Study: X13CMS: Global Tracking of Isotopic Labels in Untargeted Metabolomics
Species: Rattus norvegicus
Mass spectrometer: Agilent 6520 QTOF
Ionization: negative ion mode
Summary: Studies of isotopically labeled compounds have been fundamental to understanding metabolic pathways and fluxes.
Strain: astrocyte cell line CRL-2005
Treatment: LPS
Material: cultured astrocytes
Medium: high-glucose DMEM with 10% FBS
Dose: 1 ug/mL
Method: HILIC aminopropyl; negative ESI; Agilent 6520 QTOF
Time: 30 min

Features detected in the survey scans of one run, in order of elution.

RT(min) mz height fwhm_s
0.45 248.057 2.4e3 8
0.54 248.060 2.6e3 22
0.59 263.054 2.5e3 39
0.64 100.986 2.5e3 8
0.87 194.936 4.0e3 7
1.01 194.933 4.3e3 36
1.03 195.041 3.6e3 67
1.04 263.052 2.5e3 25
1.04 353.132 2.4e3 39
1.06 100.987 2.8e3 15
1.12 248.058 2.4e3 22
1.14 286.096 3.7e3 14
1.15 210.929 2.5e3 27
1.29 210.932 2.9e3 10
1.33 225.076 3.3e3 87
1.33 292.890 2.6e3 18
1.40 292.888 2.4e3 6
1.44 141.012 3.9e3 36
1.48 738.298 3.6e3 5
1.50 100.986 2.3e3 8
1.51 681.289 1.1e4 8
1.51 653.294 6.6e3 7
1.51 809.247 3.8e3 7
1.51 1083.420 3.0e3 5
1.51 673.259 2.9e3 7
1.51 891.522 2.5e3 6
1.53 812.398 7.1e3 4
1.53 828.396 6.7e3 4
1.53 861.373 6.6e3 8
1.53 712.390 5.8e3 6
1.53 98.971 2.4e3 45
1.54 809.389 1.0e4 8
1.54 844.390 7.8e3 4
1.54 728.387 6.7e3 7
1.54 860.388 5.7e3 4
1.54 257.067 3.7e3 19
1.54 598.271 3.3e3 5
1.54 798.366 3.3e3 6
1.54 286.086 3.0e3 5
1.56 790.420 8.4e3 6
1.56 774.424 8.1e3 6
1.56 760.411 7.8e3 6
1.56 671.260 6.9e3 8
1.56 776.403 6.3e3 6
1.56 792.406 4.2e3 6
1.56 806.416 3.8e3 4
1.56 226.180 2.4e3 4
1.58 355.223 7.1e3 6
1.58 384.308 3.9e3 5
1.59 445.346 7.9e3 9
1.59 1003.702 5.2e3 5
1.61 420.320 8.3e3 6
1.61 536.498 7.4e3 6
1.61 945.663 5.9e3 6
1.61 132.996 3.8e3 13
1.62 45.995 1.1e4 8
1.62 219.173 1.0e4 6
1.62 829.578 6.9e3 5
1.62 887.620 6.7e3 6
1.62 36.967 5.6e3 8
1.62 495.240 4.9e3 6
1.62 261.130 4.5e3 4
1.64 659.538 8.6e3 4
1.64 367.239 7.1e3 6
1.64 177.126 6.6e3 5
1.64 352.317 6.6e3 4
1.64 585.503 5.5e3 8
1.65 178.060 5.0e3 4
1.65 315.285 4.9e3 4
1.67 125.096 5.0e3 5
1.67 130.041 4.4e3 7
1.67 360.164 2.7e3 4
1.69 299.255 1.2e4 6
1.69 433.313 9.1e3 5
1.69 433.201 8.2e3 5
1.69 669.430 7.8e3 5
1.69 497.179 7.5e3 4
1.69 127.040 7.4e3 6
1.69 447.326 6.5e3 8
1.69 551.135 5.8e3 5
1.69 697.456 4.5e3 6
1.69 189.091 4.0e3 4
1.69 366.154 3.0e3 6
1.69 100.986 3.0e3 8
1.70 457.184 1.2e4 6
1.70 799.364 8.1e3 4
1.70 237.091 7.6e3 6
1.70 843.386 6.1e3 5
1.70 231.101 4.5e3 7
1.70 153.092 3.4e3 4
1.70 491.179 2.9e3 4
1.70 56.996 2.6e3 8
1.72 249.114 5.1e3 4
1.72 379.247 4.9e3 7
1.72 211.066 4.5e3 6
1.72 132.054 3.9e3 5
1.72 205.056 3.0e3 7
1.72 432.184 2.8e3 4
1.72 297.147 2.6e3 6
1.73 465.166 5.8e3 7
1.73 108.021 4.1e3 7
1.73 261.056 3.0e3 8
1.73 361.172 3.0e3 8
1.73 423.287 2.9e3 4
1.73 180.061 2.8e3 8
1.73 384.305 2.5e3 7
1.73 294.980 2.3e3 6
1.75 489.209 1.1e4 7
1.75 289.110 7.9e3 4
1.75 314.205 5.8e3 5
1.75 131.037 4.6e3 13
1.75 518.292 4.0e3 4
1.75 325.180 3.9e3 8
1.75 221.051 3.8e3 5
1.75 65.015 3.3e3 4
1.75 285.200 2.9e3 5
1.76 135.046 1.2e4 8
1.76 153.018 1.0e4 5
1.76 133.010 8.6e3 4
1.76 159.137 8.2e3 4
1.76 894.579 6.9e3 4
1.76 896.592 5.0e3 4
1.76 171.098 4.8e3 9
1.76 257.071 4.0e3 4
1.76 388.157 3.7e3 12
1.76 113.988 3.5e3 33
1.76 199.167 2.9e3 33
1.76 300.188 2.8e3 5
1.76 169.078 2.7e3 8
1.76 334.147 2.6e3 7
1.76 344.983 2.5e3 8
1.76 185.149 2.4e3 9
1.78 307.207 1.0e4 5
1.78 382.272 9.3e3 4
1.78 113.058 9.0e3 8
1.78 870.578 8.9e3 4
1.78 155.067 7.8e3 8
1.78 868.565 7.8e3 4
1.78 99.044 7.0e3 8
1.78 143.105 5.9e3 9
1.78 872.591 5.8e3 4
1.78 866.551 5.4e3 4
1.78 140.070 4.9e3 4
1.78 203.085 4.1e3 6
1.78 129.088 3.7e3 10
1.78 153.088 3.2e3 5
1.78 374.175 2.4e3 4
1.79 275.106 9.5e3 36
1.79 848.589 9.1e3 6
1.79 844.570 8.1e3 4
1.79 129.055 6.5e3 8
1.79 842.550 5.9e3 4
1.79 143.066 4.6e3 5
1.79 57.035 3.6e3 10
1.81 806.569 9.4e3 5
1.81 804.565 8.3e3 6
1.81 854.553 7.7e3 4
1.81 117.048 6.7e3 4
1.81 826.522 4.0e3 4
1.81 970.632 3.8e3 9
1.81 43.020 2.4e3 23
1.83 235.175 1.1e4 22
1.83 144.045 1.0e4 3
1.83 790.541 1.0e4 6
1.83 101.057 6.4e3 15
1.83 201.107 5.7e3 6
1.83 778.543 4.8e3 7
1.83 117.090 4.7e3 4
1.83 116.035 4.6e3 5
1.83 100.040 4.5e3 9
1.83 421.237 3.1e3 7
1.83 88.040 2.6e3 8
1.84 190.143 1.2e4 3
1.84 75.045 1.0e4 13
1.84 1043.691 9.6e3 4
1.84 298.270 8.6e3 3
1.84 761.543 8.5e3 5
1.84 632.348 7.7e3 4
1.84 1045.701 7.2e3 4
1.84 1063.666 7.1e3 4
1.84 946.609 6.9e3 4
1.84 608.348 6.2e3 4
1.84 1065.670 5.9e3 4
1.84 918.575 5.3e3 4
1.84 137.059 4.8e3 11
1.84 776.545 4.5e3 13
1.84 735.514 4.1e3 7
1.84 423.247 4.0e3 8
1.84 100.004 3.2e3 4
1.84 183.099 2.9e3 7
1.84 752.522 2.6e3 8
1.86 616.323 1.2e4 5
1.86 764.535 1.1e4 9
1.86 149.000 1.1e4 9
1.86 594.958 8.6e3 6
1.86 494.965 8.4e3 6
1.86 644.954 8.4e3 4
1.86 694.951 7.9e3 4
1.86 544.962 7.8e3 9
1.86 407.217 7.4e3 5
1.86 744.948 7.3e3 3
1.86 1037.648 6.9e3 4
1.86 987.633 6.8e3 4
1.86 251.001 6.5e3 8
1.86 534.301 6.4e3 4
1.86 444.969 6.3e3 13
1.86 578.326 6.1e3 6
1.86 484.299 5.9e3 8
1.86 742.530 5.8e3 17
1.86 749.519 5.8e3 10
1.86 538.312 5.6e3 5
1.86 1079.675 5.6e3 4
1.86 367.354 5.5e3 8
1.86 494.319 5.3e3 5
1.86 1013.644 5.2e3 6
1.86 598.369 5.0e3 5
1.86 768.529 4.6e3 17
1.86 738.497 4.0e3 9
1.86 381.203 3.9e3 9
1.86 614.328 3.5e3 8
1.86 465.303 3.1e3 21
1.86 723.505 3.0e3 9
1.86 395.384 2.7e3 5
1.86 1287.844 2.7e3 4
1.86 205.059 2.5e3 11
1.86 161.115 2.5e3 10
1.86 680.396 2.4e3 15
1.87 325.181 9.9e3 12
1.87 600.382 8.0e3 13
1.87 530.295 7.8e3 11
1.87 627.405 7.8e3 27
1.87 706.392 6.5e3 15
1.87 394.973 5.6e3 13
1.87 720.412 5.4e3 13
1.87 716.513 5.2e3 18
1.87 677.486 4.9e3 10
1.87 674.382 4.5e3 11
1.87 670.367 4.4e3 12
1.87 702.405 4.1e3 8
1.87 668.298 4.1e3 8
1.87 279.229 3.9e3 15
1.87 739.495 3.8e3 8
1.87 717.503 2.7e3 17
1.87 399.258 2.5e3 7
1.89 379.247 1.1e4 20
1.89 311.165 8.7e3 9
1.89 818.545 6.9e3 8
1.89 413.199 6.9e3 17
1.89 750.528 5.2e3 18
1.89 344.979 5.0e3 19
1.89 352.218 3.7e3 27
1.89 698.399 3.5e3 22
1.89 762.513 3.3e3 5
1.89 732.404 3.2e3 15
1.89 730.404 2.8e3 20
1.90 294.980 4.6e3 18
1.90 120.018 3.1e3 32
1.90 358.154 2.9e3 10
1.90 254.218 2.7e3 17
1.90 280.982 2.7e3 19
1.92 195.041 3.5e3 8
1.92 743.531 3.2e3 16
1.92 132.998 2.7e3 18
1.92 180.994 2.4e3 31
1.94 167.063 8.8e3 14
1.94 244.984 6.1e3 25
1.94 234.077 5.3e3 26
1.94 333.110 4.6e3 8
1.94 289.124 4.4e3 19
1.94 291.101 4.1e3 24
1.94 464.306 3.6e3 14
1.94 230.985 3.5e3 11
1.94 776.539 3.0e3 23
1.94 334.137 2.5e3 7
1.95 171.130 4.5e3 9
1.95 131.037 3.3e3 28
1.95 380.249 3.2e3 19
1.95 744.541 3.1e3 22
1.95 237.133 2.6e3 7
1.97 74.993 3.4e3 13
1.97 130.085 3.2e3 140
1.98 133.085 1.0e4 21
1.98 267.230 3.2e3 17
1.98 462.287 2.8e3 6
1.98 250.074 2.7e3 23
1.98 130.991 2.6e3 24
1.98 319.124 2.4e3 22
2.00 74.026 3.8e3 36
2.00 155.946 2.6e3 18
2.01 285.045 1.1e4 32
2.01 490.299 5.4e3 26
2.01 399.262 2.8e3 8
2.01 512.336 2.7e3 13
2.03 473.282 6.8e3 4
2.03 98.025 6.3e3 9
2.03 196.994 3.5e3 38
2.03 131.033 2.9e3 9
2.03 405.300 2.8e3 7
2.03 351.095 2.6e3 26
2.04 165.052 9.2e3 7
2.04 502.286 7.5e3 19
2.04 263.127 4.6e3 15
2.04 277.119 4.2e3 38
2.04 283.120 3.7e3 8
2.04 276.095 3.3e3 20
2.04 116.071 3.3e3 21
2.04 462.291 3.3e3 10
2.06 288.153 7.4e3 20
2.06 436.276 5.7e3 18
2.06 75.963 3.4e3 30
2.06 299.127 3.2e3 4
2.06 136.936 2.9e3 19
2.06 930.606 2.4e3 15
2.08 313.126 1.1e4 22
2.08 473.287 6.7e3 8
2.08 237.130 2.6e3 9
2.09 177.041 8.0e3 34
2.09 385.248 7.7e3 15
2.09 566.405 3.9e3 5
2.09 232.923 3.6e3 31
2.11 87.014 3.5e3 19
2.11 698.294 3.1e3 14
2.11 421.221 2.8e3 21
2.11 221.056 2.4e3 44
2.11 114.055 2.3e3 12
2.12 353.208 5.3e3 13
2.12 301.234 3.3e3 21
2.12 321.204 3.2e3 11
2.12 195.044 3.1e3 15
2.12 314.129 2.8e3 24
2.12 395.250 2.4e3 16
2.14 389.159 4.6e3 17
2.14 122.972 3.2e3 19
2.14 147.029 2.9e3 9
2.14 217.034 2.4e3 11
2.15 41.999 9.1e3 15
2.15 610.409 5.8e3 11
2.15 258.069 3.4e3 9
2.15 417.070 2.6e3 32
2.17 225.066 5.7e3 13
2.17 342.087 5.2e3 10
2.17 459.201 4.5e3 11
2.17 451.153 3.3e3 17
2.17 569.353 3.2e3 10
2.17 231.080 2.9e3 14
2.17 567.339 2.6e3 16
2.19 150.021 5.5e3 13
2.19 516.322 4.3e3 45
2.19 588.317 2.6e3 14
2.19 805.569 2.5e3 14
2.19 274.061 2.5e3 26
2.20 151.039 7.5e3 8
2.20 353.136 2.5e3 36
2.20 265.124 2.5e3 12
2.22 215.033 5.6e3 81
2.22 192.069 3.3e3 74
2.22 180.059 2.9e3 37
2.22 217.029 2.7e3 15
2.23 156.001 9.8e3 158
2.23 450.257 3.2e3 76
2.23 253.072 2.6e3 21
2.25 204.122 1.1e4 28
2.25 357.147 7.3e3 11
2.25 602.358 3.8e3 17
2.25 625.429 2.9e3 21
2.25 205.152 2.7e3 36
2.26 194.055 4.0e3 63
2.26 239.070 3.5e3 8
2.26 136.989 3.5e3 128
2.26 578.332 2.5e3 13
2.28 181.059 7.6e3 14
2.28 552.319 4.5e3 16
2.28 127.000 2.9e3 17
2.29 193.102 1.0e4 30
2.29 624.426 6.1e3 23
2.29 390.289 5.3e3 25
2.29 200.056 2.6e3 26
2.31 156.998 7.1e3 89
2.31 286.181 3.0e3 40
2.31 289.113 2.5e3 6
2.33 473.214 1.0e4 21
2.36 818.580 8.3e3 24
2.36 695.305 3.8e3 23
2.37 790.546 4.5e3 32
2.39 474.222 3.3e3 35
2.40 176.982 5.6e3 83
2.40 211.128 2.3e3 8
2.42 761.562 2.7e3 18
2.42 253.074 2.5e3 25
2.44 357.136 6.3e3 9
2.48 325.065 2.6e3 10
2.50 580.353 1.0e4 23
2.50 602.346 4.2e3 7
2.51 301.101 6.9e3 28
2.51 225.081 3.3e3 35
2.53 578.324 2.5e3 16
2.54 293.176 9.5e3 21
2.54 745.510 4.0e3 16
2.56 353.202 2.4e3 32
2.58 194.937 3.8e3 73
